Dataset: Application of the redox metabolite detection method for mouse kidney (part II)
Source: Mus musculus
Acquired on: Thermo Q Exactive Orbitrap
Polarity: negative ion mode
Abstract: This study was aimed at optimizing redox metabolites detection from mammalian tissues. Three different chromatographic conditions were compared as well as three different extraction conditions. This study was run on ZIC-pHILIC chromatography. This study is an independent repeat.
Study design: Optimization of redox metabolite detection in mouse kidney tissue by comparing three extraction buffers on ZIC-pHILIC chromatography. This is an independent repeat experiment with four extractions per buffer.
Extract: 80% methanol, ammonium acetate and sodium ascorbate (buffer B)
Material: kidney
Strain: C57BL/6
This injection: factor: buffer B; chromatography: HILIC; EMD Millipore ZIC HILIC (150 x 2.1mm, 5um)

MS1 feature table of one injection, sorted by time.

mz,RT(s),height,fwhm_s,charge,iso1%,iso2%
127.040,173,6.3e4,30,-,-,-
156.030,173,6.2e4,12,-,-,-
196.867,173,5.8e4,31,-,-,-
221.182,173,5.6e4,7,-,-,-
454.317,173,5.1e4,10,-,-,-
196.025,173,4.8e4,9,-,-,-
96.977,174,3.2e5,9,-,-,-
186.041,174,2.7e5,27,-,-,-
157.007,174,1.8e5,6,-,-,-
144.030,174,1.7e5,19,-,-,-
156.067,174,1.7e5,16,-,-,-
323.062,174,1.4e5,18,-,-,-
400.098,174,1.1e5,18,-,-,-
133.014,174,9.5e4,13,-,-,-
116.928,174,9.3e4,64,-,-,-
147.030,174,9.1e4,47,-,-,-
239.165,174,8.7e4,19,-,-,-
723.520,174,8.5e4,7,-,-,-
157.062,174,8.5e4,16,-,-,-
204.051,174,6.6e4,15,-,-,-
153.092,174,5.7e4,28,-,-,-
255.051,174,5.6e4,12,-,-,-
197.987,174,5.3e4,13,-,-,-
179.054,176,1.5e5,16,-,-,-
113.024,176,8.7e4,53,-,-,-
208.061,176,8.4e4,18,-,-,-
94.977,176,6.6e4,24,-,-,-
425.102,176,6.5e4,14,-,-,-
242.067,176,6.4e4,3,-,-,-
159.066,176,5.8e4,27,-,-,-
231.015,176,4.9e4,4,-,-,-
178.095,176,4.7e4,6,-,-,-
190.036,177,4.0e5,16,-,-,-
398.101,177,3.3e5,21,1,19,-
291.036,177,1.7e5,14,1,12,-
190.054,177,1.3e5,21,-,-,-
277.056,177,9.9e4,14,-,-,-
194.869,177,8.3e4,24,-,-,-
157.051,177,7.7e4,46,-,-,-
98.996,177,6.3e4,6,-,-,-
443.094,177,5.6e4,19,-,-,-
239.129,177,5.0e4,4,-,-,-
114.020,179,2.5e5,19,-,-,-
172.025,179,2.4e5,16,-,-,-
273.025,179,1.8e5,18,1,17,-
257.067,179,1.4e5,17,-,-,-
125.900,179,8.7e4,7,-,-,-
137.024,179,8.6e4,67,-,-,-
149.061,179,8.5e4,6,-,-,-
134.061,179,6.0e4,15,-,-,-
236.105,179,5.2e4,4,-,-,-
107.050,179,5.2e4,7,-,-,-
762.550,179,4.7e4,9,-,-,-
386.073,180,9.0e4,12,-,-,-
119.050,180,7.7e4,40,-,-,-
225.149,180,6.8e4,4,-,-,-
404.084,180,6.3e4,15,-,-,-
170.028,180,6.3e4,15,-,-,-
244.028,180,5.3e4,7,-,-,-
96.009,180,5.2e4,10,-,-,-
184.968,180,4.9e4,21,-,-,-
201.113,182,1.8e5,22,-,-,-
107.934,182,1.7e5,195,-,-,-
128.035,182,1.3e5,87,-,-,-
142.051,182,1.3e5,13,-,-,-
125.024,182,9.3e4,19,-,-,-
138.941,182,9.3e4,18,-,-,-
303.036,182,8.9e4,17,-,-,-
747.520,182,6.6e4,28,-,-,-
173.118,182,6.3e4,7,-,-,-
241.035,182,5.8e4,9,-,-,-
822.583,182,4.9e4,7,-,-,-
157.009,183,1.9e5,12,-,-,-
169.098,183,9.9e4,95,-,-,-
262.056,183,8.8e4,12,-,-,-
141.019,183,8.3e4,16,-,-,-
183.103,183,8.3e4,6,-,-,-
166.023,183,7.8e4,90,-,-,-
116.080,183,7.2e4,33,-,-,-
417.119,183,6.7e4,17,1,34,-
188.951,183,6.6e4,6,-,-,-
187.097,183,5.9e4,6,-,-,-
93.018,183,5.0e4,6,-,-,-
152.035,183,4.7e4,7,-,-,-
188.093,185,1.8e5,24,-,-,-
125.900,185,8.0e4,7,-,-,-
72.970,185,7.0e4,56,-,-,-
220.936,185,6.3e4,7,-,-,-
197.987,185,6.1e4,28,-,-,-
297.073,186,1.4e5,12,1,5,-
152.072,186,8.2e4,21,-,-,-
167.046,186,7.1e4,12,-,-,-
92.022,186,6.3e4,22,-,-,-
123.056,186,5.5e4,10,-,-,-
869.577,186,5.0e4,6,-,-,-
302.052,186,5.0e4,15,-,-,-
309.009,186,4.9e4,6,-,-,-
227.165,187,5.1e4,12,-,-,-
320.143,188,1.4e5,15,1,6,-
173.009,188,9.2e4,18,-,-,-
